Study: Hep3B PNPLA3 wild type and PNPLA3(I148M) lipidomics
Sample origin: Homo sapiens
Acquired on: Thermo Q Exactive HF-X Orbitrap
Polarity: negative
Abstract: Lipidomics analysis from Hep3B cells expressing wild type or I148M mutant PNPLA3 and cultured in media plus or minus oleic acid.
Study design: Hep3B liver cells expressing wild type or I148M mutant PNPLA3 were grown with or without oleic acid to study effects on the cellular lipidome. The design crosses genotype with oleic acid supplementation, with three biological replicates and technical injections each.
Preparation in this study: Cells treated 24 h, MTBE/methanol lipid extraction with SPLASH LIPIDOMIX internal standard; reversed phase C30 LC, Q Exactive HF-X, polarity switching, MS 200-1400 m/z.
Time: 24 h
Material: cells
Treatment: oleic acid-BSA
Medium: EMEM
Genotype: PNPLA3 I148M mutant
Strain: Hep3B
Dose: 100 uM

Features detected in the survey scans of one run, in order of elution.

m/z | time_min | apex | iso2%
801.614 | 12.48 | 3.1e5 | -
1509.158 | 12.48 | 2.3e5 | -
562.520 | 12.48 | 1.6e5 | -
948.593 | 12.48 | 1.1e5 | -
715.520 | 12.50 | 2.2e5 | -
804.739 | 12.51 | 2.6e5 | -
918.555 | 12.52 | 3.2e5 | -
940.551 | 12.52 | 2.3e5 | -
1607.127 | 12.54 | 2.3e5 | -
302.832 | 12.57 | 2.6e5 | -
201.395 | 12.58 | 3.5e5 | -
201.400 | 12.60 | 2.8e5 | -
822.565 | 12.60 | 2.7e5 | -
796.548 | 12.61 | 2.9e5 | -
875.572 | 12.61 | 2.8e5 | -
809.592 | 12.61 | 2.5e5 | -
858.528 | 12.64 | 3.4e5 | -
302.828 | 12.64 | 2.3e5 | -
207.904 | 12.67 | 2.8e5 | -
824.651 | 12.68 | 3.5e5 | -
207.899 | 12.68 | 3.0e5 | -
944.573 | 12.70 | 3.1e5 | -
914.553 | 12.71 | 2.2e5 | -
883.612 | 12.73 | 2.1e5 | -
966.564 | 12.74 | 2.5e5 | -
1434.053 | 12.78 | 2.6e5 | -
813.545 | 12.81 | 2.6e5 | -
1030.876 | 12.83 | 2.8e5 | -
212.979 | 12.83 | 2.2e5 | -
1009.908 | 12.88 | 2.2e5 | -
878.514 | 12.94 | 3.6e5 | -
854.640 | 12.94 | 2.5e5 | -
817.571 | 12.96 | 2.4e5 | -
1044.856 | 12.96 | 2.2e5 | -
1578.146 | 12.97 | 3.6e5 | -
736.531 | 12.97 | 2.1e5 | -
325.184 | 12.99 | 2.5e5 | -
781.560 | 12.99 | 2.4e5 | -
749.532 | 13.00 | 3.6e5 | -
889.583 | 13.00 | 3.5e5 | -
